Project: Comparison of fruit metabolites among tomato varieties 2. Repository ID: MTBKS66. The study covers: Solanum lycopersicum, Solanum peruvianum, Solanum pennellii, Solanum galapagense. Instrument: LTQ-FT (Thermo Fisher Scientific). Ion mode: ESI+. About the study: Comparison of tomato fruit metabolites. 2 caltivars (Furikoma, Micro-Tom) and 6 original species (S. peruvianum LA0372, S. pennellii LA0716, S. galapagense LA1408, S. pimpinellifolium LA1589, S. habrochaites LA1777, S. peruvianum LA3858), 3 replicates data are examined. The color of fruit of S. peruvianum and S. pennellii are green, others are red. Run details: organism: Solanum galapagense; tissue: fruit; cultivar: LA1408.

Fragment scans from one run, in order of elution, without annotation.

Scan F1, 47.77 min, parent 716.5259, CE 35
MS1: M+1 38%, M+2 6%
tall (50-100%): m/z 575.4248

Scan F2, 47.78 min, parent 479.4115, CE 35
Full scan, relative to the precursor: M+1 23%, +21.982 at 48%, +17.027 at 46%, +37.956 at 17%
tall (50-100%): m/z 461.3005
medium (15-50%): m/z 437.9696 / 443.1754 / 459.2952 / 460.5410
short (0-15%): m/z 338.0261 / 350.2700 / 357.8909 / 374.9041 / 412.0487

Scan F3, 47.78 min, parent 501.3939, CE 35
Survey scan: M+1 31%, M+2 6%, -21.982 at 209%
tall (50-100%): m/z 483.2818
short (0-15%): m/z 194.1865 / 261.8273 / 321.1610 / 410.7048 / 484.1326

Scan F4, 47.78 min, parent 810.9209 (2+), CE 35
tall (50-100%): m/z 679.7737 / 680.4778 / 736.3037 / 736.9428
medium (15-50%): m/z 666.0408 / 722.5059 / 787.8640 / 788.6263 / 1164.4698 / 1165.4590

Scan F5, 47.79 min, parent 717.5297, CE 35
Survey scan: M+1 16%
tall (50-100%): m/z 576.4216
short (0-15%): m/z 575.5113

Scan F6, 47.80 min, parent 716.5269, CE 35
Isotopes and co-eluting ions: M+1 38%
tall (50-100%): m/z 575.3922

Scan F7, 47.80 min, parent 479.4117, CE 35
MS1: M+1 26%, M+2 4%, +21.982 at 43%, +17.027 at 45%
tall (50-100%): m/z 461.1604
medium (15-50%): m/z 443.1947 / 459.4112
short (0-15%): m/z 274.2260 / 375.2943 / 390.0169 / 419.4282 / 438.0334 / 446.3891 / 453.5362

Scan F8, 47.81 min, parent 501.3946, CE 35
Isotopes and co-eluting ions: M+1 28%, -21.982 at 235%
tall (50-100%): m/z 483.4632
medium (15-50%): m/z 194.1480
short (0-15%): m/z 305.7531 / 397.4780 / 402.4903 / 411.1335 / 420.4574 / 443.6862 / 473.1789 / 484.3377

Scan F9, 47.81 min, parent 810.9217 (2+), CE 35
tall (50-100%): m/z 680.0740 / 736.5679
medium (15-50%): m/z 666.0687 / 722.6485 / 788.0722 / 1164.4978
short (0-15%): m/z 680.9149 / 737.3915 / 793.1181 / 1165.5237

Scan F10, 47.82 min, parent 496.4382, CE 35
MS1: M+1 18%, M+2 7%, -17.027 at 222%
tall (50-100%): m/z 283.2335 / 479.0980
medium (15-50%): m/z 297.2605 / 439.3230 / 440.2906 / 478.2438
short (0-15%): m/z 165.1277 / 356.2502 / 375.2462 / 479.9908

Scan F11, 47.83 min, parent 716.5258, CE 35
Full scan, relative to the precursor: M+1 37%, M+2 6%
tall (50-100%): m/z 575.4512

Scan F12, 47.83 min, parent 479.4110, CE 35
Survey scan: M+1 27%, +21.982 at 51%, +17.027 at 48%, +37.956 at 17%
tall (50-100%): m/z 461.2939
medium (15-50%): m/z 438.0409 / 443.3625 / 459.3631 / 460.6783
short (0-15%): m/z 375.0835 / 442.6903 / 455.4308 / 465.0937 / 469.7873

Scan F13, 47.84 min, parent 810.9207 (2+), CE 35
tall (50-100%): m/z 680.0524 / 736.2870 / 736.9802
medium (15-50%): m/z 666.0457 / 722.5850 / 788.1260 / 1164.5383 / 1165.5491
short (0-15%): m/z 793.5286 / 1221.5168

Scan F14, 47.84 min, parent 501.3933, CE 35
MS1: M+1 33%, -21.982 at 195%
tall (50-100%): m/z 483.4785
short (0-15%): m/z 194.1088 / 397.0916 / 430.1516 / 443.3891 / 484.3726

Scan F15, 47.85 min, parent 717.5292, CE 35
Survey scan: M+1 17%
tall (50-100%): m/z 576.4902
medium (15-50%): m/z 575.8778

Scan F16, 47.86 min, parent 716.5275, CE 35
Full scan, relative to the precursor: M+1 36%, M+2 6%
tall (50-100%): m/z 575.3878

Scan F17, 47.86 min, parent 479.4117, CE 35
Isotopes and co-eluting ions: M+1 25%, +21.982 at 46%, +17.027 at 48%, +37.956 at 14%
tall (50-100%): m/z 438.1526 / 461.2537
medium (15-50%): m/z 297.2988 / 350.6534 / 358.6878 / 375.0519 / 443.4109 / 459.2610 / 463.2908
short (0-15%): m/z 470.1114

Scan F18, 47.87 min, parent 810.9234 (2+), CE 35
tall (50-100%): m/z 736.5250
medium (15-50%): m/z 679.8196 / 680.4944 / 1164.4746
short (0-15%): m/z 666.0329 / 722.5795 / 737.4236 / 787.8434 / 788.5477 / 793.4218

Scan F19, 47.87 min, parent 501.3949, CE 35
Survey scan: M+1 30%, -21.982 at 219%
tall (50-100%): m/z 483.3390
medium (15-50%): m/z 319.2742 / 411.7377
short (0-15%): m/z 194.2358 / 381.0765 / 386.0505 / 395.4424 / 410.9431 / 416.7446 / 484.6546

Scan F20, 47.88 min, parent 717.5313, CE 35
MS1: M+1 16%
tall (50-100%): m/z 576.4809
medium (15-50%): m/z 575.6718

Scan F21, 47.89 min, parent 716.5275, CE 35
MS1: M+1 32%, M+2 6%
tall (50-100%): m/z 575.5352

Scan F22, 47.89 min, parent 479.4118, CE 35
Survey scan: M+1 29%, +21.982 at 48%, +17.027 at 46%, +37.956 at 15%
tall (50-100%): m/z 459.2634 / 461.2798
medium (15-50%): m/z 338.2882 / 389.3653 / 412.4190 / 437.9466 / 443.3972 / 444.3684 / 451.2823 / 460.5013

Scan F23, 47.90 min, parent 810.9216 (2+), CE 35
tall (50-100%): m/z 680.0547 / 736.3576 / 736.9959
medium (15-50%): m/z 666.0761 / 722.4984 / 788.0616 / 1164.4674
short (0-15%): m/z 793.4606 / 1065.4800 / 1165.5198

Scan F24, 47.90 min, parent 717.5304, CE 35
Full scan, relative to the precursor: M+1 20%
tall (50-100%): m/z 576.3828

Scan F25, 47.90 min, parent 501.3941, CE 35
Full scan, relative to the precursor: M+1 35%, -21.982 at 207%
tall (50-100%): m/z 483.4907
medium (15-50%): m/z 412.0895 / 484.5096
short (0-15%): m/z 194.1892 / 321.2290 / 380.8706 / 397.4099 / 411.0974 / 420.2654 / 443.4396

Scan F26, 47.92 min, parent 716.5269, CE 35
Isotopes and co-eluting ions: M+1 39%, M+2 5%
tall (50-100%): m/z 575.4440

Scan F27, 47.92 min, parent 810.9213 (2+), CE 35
tall (50-100%): m/z 736.5468
medium (15-50%): m/z 666.0190 / 680.0474 / 788.0530 / 1164.4692
short (0-15%): m/z 722.6338 / 737.3668 / 1065.4661 / 1165.5513 / 1221.4847

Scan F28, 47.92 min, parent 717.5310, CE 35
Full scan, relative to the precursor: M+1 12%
tall (50-100%): m/z 576.5574
medium (15-50%): m/z 575.7507

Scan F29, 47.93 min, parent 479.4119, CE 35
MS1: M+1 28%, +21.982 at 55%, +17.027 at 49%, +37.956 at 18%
tall (50-100%): m/z 437.8435 / 459.3188 / 460.2344 / 461.1710
medium (15-50%): m/z 317.1790 / 351.2093 / 389.3998 / 443.1953 / 453.2829 / 455.3529

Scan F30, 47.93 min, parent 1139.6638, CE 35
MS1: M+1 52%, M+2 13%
tall (50-100%): m/z 1081.5645
medium (15-50%): m/z 1121.5422
short (0-15%): m/z 1010.5204 / 1053.5875 / 1082.6516 / 1111.5642
